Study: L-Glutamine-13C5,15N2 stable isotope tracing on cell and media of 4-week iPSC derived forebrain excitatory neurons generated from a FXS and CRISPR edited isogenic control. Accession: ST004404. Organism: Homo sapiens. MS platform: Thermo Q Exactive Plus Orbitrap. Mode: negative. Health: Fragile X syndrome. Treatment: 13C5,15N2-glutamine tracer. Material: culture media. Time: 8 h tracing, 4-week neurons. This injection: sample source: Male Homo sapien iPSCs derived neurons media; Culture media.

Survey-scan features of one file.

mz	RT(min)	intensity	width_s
145.015	0.40	1.4e5	12
93.019	0.40	1.4e5	14
106.075	0.40	1.4e5	23
106.004	0.40	1.4e5	30
96.032	0.40	1.3e5	7
130.050	0.40	1.3e5	10
77.013	0.40	1.3e5	6
156.031	0.40	1.3e5	6
214.092	0.40	1.3e5	20
279.100	0.40	1.2e5	4
126.055	0.40	1.2e5	35
162.041	0.40	1.2e5	13
283.132	0.40	1.2e5	4
112.014	0.40	1.2e5	9
163.025	0.40	1.2e5	26
243.064	0.40	1.2e5	4
101.034	0.40	1.1e5	14
232.120	0.40	1.1e5	6
223.083	0.40	1.1e5	4
287.126	0.40	1.1e5	4
297.111	0.40	9.9e4	6
254.080	0.40	9.9e4	4
157.086	0.42	1.2e5	12
121.028	0.47	3.3e5	9
172.957	0.47	1.1e5	10
241.121	0.52	2.2e5	7
166.098	0.52	1.2e5	6
85.003	0.54	2.0e5	16
72.992	0.54	1.8e5	35
174.086	0.54	1.5e5	35
112.998	0.54	1.3e5	7
112.003	0.54	1.3e5	13
203.076	0.54	1.3e5	17
207.052	0.54	1.2e5	6
108.027	0.54	1.2e5	7
131.009	0.54	1.1e5	7
93.019	0.54	1.1e5	6
140.034	0.54	1.0e5	12
121.028	0.56	3.3e5	6
133.065	0.56	1.2e5	29
212.075	0.61	1.3e5	20
106.036	0.64	2.1e5	14
208.062	0.64	1.5e5	9
182.056	0.64	1.2e5	7
211.081	0.64	1.2e5	14
214.092	0.64	1.2e5	9
202.109	0.64	1.1e5	13
129.030	0.66	1.1e5	16
172.957	0.66	1.0e5	7
134.046	0.68	3.2e5	12
127.014	0.68	1.5e5	6
162.959	0.68	1.2e5	19
112.998	0.68	1.1e5	12
107.031	0.68	1.1e5	7
178.098	0.68	1.1e5	26
106.075	0.68	1.1e5	17
154.086	0.68	1.0e5	22
97.051	0.73	1.3e5	9
106.043	0.78	3.2e5	13
96.019	0.78	1.6e5	13
120.032	0.78	1.5e5	17
162.041	0.78	1.3e5	20
77.013	0.78	1.2e5	9
143.070	0.78	1.2e5	12
203.068	0.78	1.2e5	22
188.065	0.78	1.1e5	46
106.016	0.78	1.1e5	13
115.058	0.78	9.6e4	14
212.075	0.83	1.1e5	9
215.009	0.85	1.2e5	39
83.012	0.85	1.2e5	9
172.957	0.85	1.1e5	7
135.970	0.88	1.2e5	9
121.028	0.90	3.1e5	6
113.023	0.90	1.3e5	94
157.086	0.90	1.3e5	45
134.046	0.95	3.5e5	19
233.068	0.95	1.3e5	7
269.079	0.95	1.2e5	4
256.121	0.95	1.3e5	9
204.052	0.97	1.8e5	30
181.072	0.97	1.6e5	66
145.015	0.97	1.6e5	33
171.030	0.97	1.5e5	10
208.062	0.97	1.5e5	55
201.041	0.97	1.4e5	30
203.068	0.97	1.4e5	22
205.109	0.97	1.3e5	35
283.095	0.97	1.3e5	7
162.041	0.97	1.3e5	23
228.053	0.97	1.2e5	4
192.052	0.97	1.2e5	20
107.031	0.97	1.1e5	6
163.025	0.97	1.1e5	9
255.100	1.00	4.2e5	83
168.041	1.00	2.2e5	58
72.008	1.00	1.8e5	59
112.998	1.00	1.5e5	22
96.032	1.00	1.5e5	6
202.109	1.00	1.4e5	9
192.041	1.00	1.3e5	16
165.066	1.00	1.3e5	45
174.049	1.00	1.3e5	14
129.029	1.00	1.2e5	6
120.043	1.00	1.1e5	9
293.127	1.00	1.1e5	7
260.079	1.00	1.0e5	4
305.127	1.02	1.1e5	9
121.028	1.04	3.4e5	10
215.009	1.04	1.2e5	23
126.066	1.07	1.5e5	39
167.045	1.09	1.2e5	9
82.048	1.09	1.1e5	7
94.003	1.12	6.9e5	68
100.998	1.12	6.2e5	14
73.016	1.12	5.9e5	135
76.987	1.12	4.8e5	17
186.041	1.12	2.1e5	87
180.041	1.12	2.0e5	58
144.043	1.12	1.8e5	59
132.029	1.12	1.6e5	9
175.025	1.12	1.6e5	71
148.014	1.12	1.6e5	25
127.014	1.12	1.5e5	52
96.019	1.12	1.3e5	30
106.075	1.12	1.2e5	6
96.032	1.12	1.2e5	12
112.014	1.12	1.2e5	26
154.025	1.12	1.1e5	10
147.038	1.12	1.1e5	6
242.116	1.12	1.1e5	4
106.016	1.12	1.1e5	6
260.116	1.12	1.1e5	10
148.087	1.12	1.1e5	10
178.098	1.12	1.0e5	6
140.034	1.12	1.0e5	9
279.112	1.12	9.9e4	7
185.057	1.12	9.7e4	10
106.043	1.14	2.5e5	27
217.109	1.14	1.2e5	9
212.075	1.17	1.2e5	25
202.109	1.17	1.0e5	13
122.043	1.19	1.2e5	7
195.052	1.19	1.2e5	7
154.086	1.19	1.1e5	6
232.120	1.19	1.1e5	9
93.019	1.24	1.2e5	22
214.092	1.24	1.1e5	14
247.095	1.24	1.1e5	4
102.055	1.29	1.8e5	91
121.028	1.31	3.4e5	20
164.071	1.31	1.5e5	29
115.058	1.31	1.1e5	9
156.041	1.31	1.0e5	19
174.049	1.31	1.0e5	10
182.056	1.33	1.6e5	49
171.030	1.33	1.6e5	33
201.041	1.33	1.4e5	7
82.048	1.33	1.3e5	17
151.025	1.33	1.2e5	12
106.016	1.33	1.2e5	12
163.025	1.33	1.2e5	13
211.081	1.33	1.1e5	12
106.075	1.33	1.1e5	12
153.041	1.33	1.1e5	14
129.029	1.33	1.0e5	12
109.003	1.36	2.8e5	61
83.032	1.36	1.8e5	65
112.003	1.36	1.4e5	13
145.015	1.36	1.3e5	10
130.050	1.36	1.3e5	17
198.042	1.36	1.2e5	49
154.025	1.36	1.1e5	6
172.957	1.38	1.6e5	46
100.984	1.41	1.3e5	13
125.054	1.43	1.5e5	72
133.065	1.43	1.3e5	53
106.043	1.45	2.5e5	20
135.970	1.45	1.5e5	33
108.027	1.45	1.4e5	26
93.019	1.48	1.2e5	6
121.028	1.50	3.2e5	12
121.003	1.50	1.9e5	51
199.081	1.50	1.8e5	63
185.057	1.50	1.3e5	23
165.030	1.50	1.1e5	7
220.084	1.53	2.7e5	9
222.078	1.53	2.6e5	12
144.043	1.53	2.4e5	12
197.057	1.53	2.3e5	26
141.020	1.53	2.1e5	12
234.099	1.53	2.0e5	24
242.068	1.53	2.0e5	7
194.056	1.53	1.9e5	32
231.089	1.53	1.9e5	17
217.109	1.53	1.8e5	19
256.095	1.53	1.8e5	10
174.086	1.53	1.8e5	32
178.081	1.53	1.7e5	53
147.075	1.53	1.7e5	85
120.032	1.53	1.6e5	12
205.109	1.53	1.6e5	22
148.087	1.53	1.5e5	27
146.024	1.53	1.5e5	22
221.068	1.53	1.4e5	12
211.062	1.53	1.4e5	9
226.092	1.53	1.4e5	12
228.052	1.53	1.4e5	6
148.014	1.53	1.3e5	35
192.041	1.53	1.3e5	13
224.057	1.53	1.3e5	6
256.121	1.53	1.2e5	14
309.122	1.53	1.2e5	4
145.015	1.53	1.2e5	12
295.107	1.53	1.2e5	4
279.100	1.53	1.2e5	10
197.046	1.53	1.1e5	12
163.025	1.53	1.1e5	17
262.095	1.53	1.1e5	4
204.077	1.53	1.1e5	13
291.111	1.53	1.1e5	12
129.030	1.53	1.0e5	10
299.126	1.53	1.0e5	6
287.127	1.53	1.0e5	13
272.116	1.53	1.0e5	4
254.080	1.53	1.0e5	4
247.095	1.53	1.0e5	7
233.068	1.53	1.0e5	23
300.122	1.53	9.9e4	7
261.089	1.53	9.8e4	4
228.932	1.53	9.7e4	12
190.098	1.53	9.6e4	6
145.059	1.55	1.7e5	75
204.052	1.55	1.6e5	14
214.092	1.55	1.3e5	16
298.106	1.55	1.2e5	10
112.003	1.55	1.2e5	7
209.067	1.55	1.2e5	14
178.098	1.55	1.1e5	16
151.025	1.55	1.0e5	12
186.086	1.55	9.6e4	12
106.036	1.57	2.8e5	13
179.093	1.57	2.2e5	23
202.109	1.57	1.7e5	22
174.049	1.57	1.7e5	16
162.041	1.57	1.6e5	12
292.132	1.57	1.5e5	7
165.066	1.57	1.4e5	26
233.104	1.57	1.3e5	6
130.050	1.57	1.2e5	7
211.082	1.57	1.1e5	9
143.070	1.60	1.5e5	26
140.034	1.62	1.1e5	17
121.028	1.67	2.8e5	7
106.047	1.67	1.7e5	7
212.075	1.69	1.2e5	7
135.970	1.69	1.1e5	7
181.072	1.72	1.4e5	12
175.025	1.72	1.3e5	9
126.066	1.72	1.2e5	9
246.100	1.74	2.4e5	3
182.056	1.74	1.8e5	12
163.050	1.74	1.7e5	25
245.079	1.74	1.7e5	13
214.092	1.74	1.6e5	6
250.085	1.74	1.5e5	6
178.098	1.74	1.4e5	6
211.062	1.74	1.4e5	7
188.046	1.74	1.4e5	39
120.043	1.74	1.3e5	10
283.132	1.74	1.3e5	9
203.076	1.74	1.3e5	10
156.031	1.74	1.3e5	6
192.041	1.74	1.3e5	12
145.039	1.74	1.2e5	6
207.052	1.74	1.2e5	12
228.100	1.74	1.2e5	6
242.080	1.74	1.1e5	4
185.070	1.74	1.1e5	10
151.025	1.74	1.1e5	9
266.080	1.74	1.1e5	4
312.122	1.74	1.0e5	4
71.012	1.77	9.9e4	13
106.044	1.79	2.6e5	14
178.081	1.79	1.4e5	6
112.003	1.79	1.3e5	7
85.039	1.79	1.2e5	6
166.025	1.79	1.0e5	6
332.174	1.81	1.0e5	10
167.045	1.81	1.0e5	10
115.058	1.84	9.6e4	6
747.519	1.86	1.8e5	9
795.519	1.86	1.4e5	9
810.531	1.89	8.2e5	9
836.546	1.89	8.0e5	11
812.546	1.89	5.7e5	10
786.531	1.89	5.1e5	9
489.278	1.89	3.3e5	10
857.520	1.89	3.2e5	9
859.535	1.89	3.1e5	10
121.028	1.89	3.1e5	6
834.530	1.89	2.1e5	7
417.769	1.89	1.9e5	9
404.761	1.89	1.9e5	7
365.197	1.89	1.7e5	9
139.014	1.89	1.4e5	6
221.068	1.89	1.2e5	3
229.109	1.89	1.2e5	3
409.406	1.89	1.8e5	12
317.140	1.91	7.9e5	10
883.536	1.91	5.9e5	11
760.515	1.91	5.1e5	11
788.547	1.91	4.7e5	17
758.499	1.91	2.1e5	9
392.762	1.91	2.0e5	6
405.769	1.91	1.8e5	7
341.270	1.91	1.5e5	10
280.164	1.91	1.3e5	9
393.769	1.91	1.3e5	9
381.374	1.91	1.0e5	10
353.343	1.91	9.7e4	10
367.358	1.92	2.1e5	9
379.754	1.92	1.3e5	6
451.453	1.92	1.3e5	12
507.370	1.92	9.7e4	13
766.541	1.93	7.4e5	26
748.530	1.93	7.3e5	20
750.546	1.93	7.2e5	30
764.524	1.93	5.4e5	18
722.515	1.93	5.3e5	24
369.301	1.93	4.0e5	11
333.171	1.93	3.1e5	10
345.150	1.93	3.1e5	9
314.247	1.93	3.0e5	10
418.777	1.93	2.6e5	9
738.510	1.93	1.7e5	16
303.233	1.93	1.5e5	10
323.296	1.93	1.0e5	10
279.161	1.94	7.0e5	9
429.374	1.94	3.8e5	10
479.375	1.94	1.9e5	11
564.345	1.94	1.6e5	11
431.199	1.94	9.7e4	10
240.058	1.96	5.9e5	17
269.249	1.96	5.2e5	13
287.106	1.96	2.9e5	7
776.561	1.96	2.6e5	18
740.525	1.96	1.7e5	13
240.064	1.96	1.6e5	13
273.150	1.96	1.4e5	10
353.199	1.96	1.4e5	14
339.291	1.96	1.3e5	13
341.306	1.96	1.1e5	9
328.232	1.96	1.1e5	6
254.221	1.96	1.1e5	13
251.202	1.96	1.1e5	13
307.157	1.96	1.0e5	14
698.514	1.96	1.0e5	21
297.244	1.96	7.7e5	10
297.280	1.96	1.8e5	10
561.453	1.96	1.7e5	14
297.047	1.98	7.2e5	16
166.040	1.98	6.1e5	20
241.056	1.98	5.6e5	16
315.076	1.98	3.0e5	14
412.180	1.98	2.8e5	9
388.156	1.98	2.8e5	7
279.233	1.98	2.8e5	11
723.520	1.98	2.3e5	17
277.182	1.98	1.3e5	13
289.103	1.98	1.1e5	4
299.027	1.98	1.1e5	11
370.305	1.98	1.0e5	13
269.132	1.99	8.2e5	8
253.217	1.99	5.9e5	17
314.078	1.99	3.9e5	16
224.027	1.99	3.6e5	16
543.443	1.99	2.5e5	14
473.400	1.99	2.5e5	13
243.116	1.99	2.4e5	9
536.506	1.99	2.1e5	10
697.482	1.99	1.7e5	21
263.166	1.99	1.6e5	13
367.286	1.99	1.6e5	14
376.252	1.99	1.1e5	11
562.521	1.99	1.1e5	16
559.438	1.99	1.0e5	14
821.576	2.01	7.7e5	27
793.544	2.01	7.4e5	23
239.129	2.01	5.5e5	14
842.556	2.01	5.2e5	17
846.588	2.01	4.9e5	27
268.069	2.01	4.5e5	7
645.451	2.01	4.4e5	21
299.259	2.01	4.1e5	13
816.541	2.01	3.6e5	17
313.239	2.01	3.0e5	13
255.219	2.01	2.9e5	10
564.537	2.01	2.7e5	20
870.587	2.01	2.7e5	16
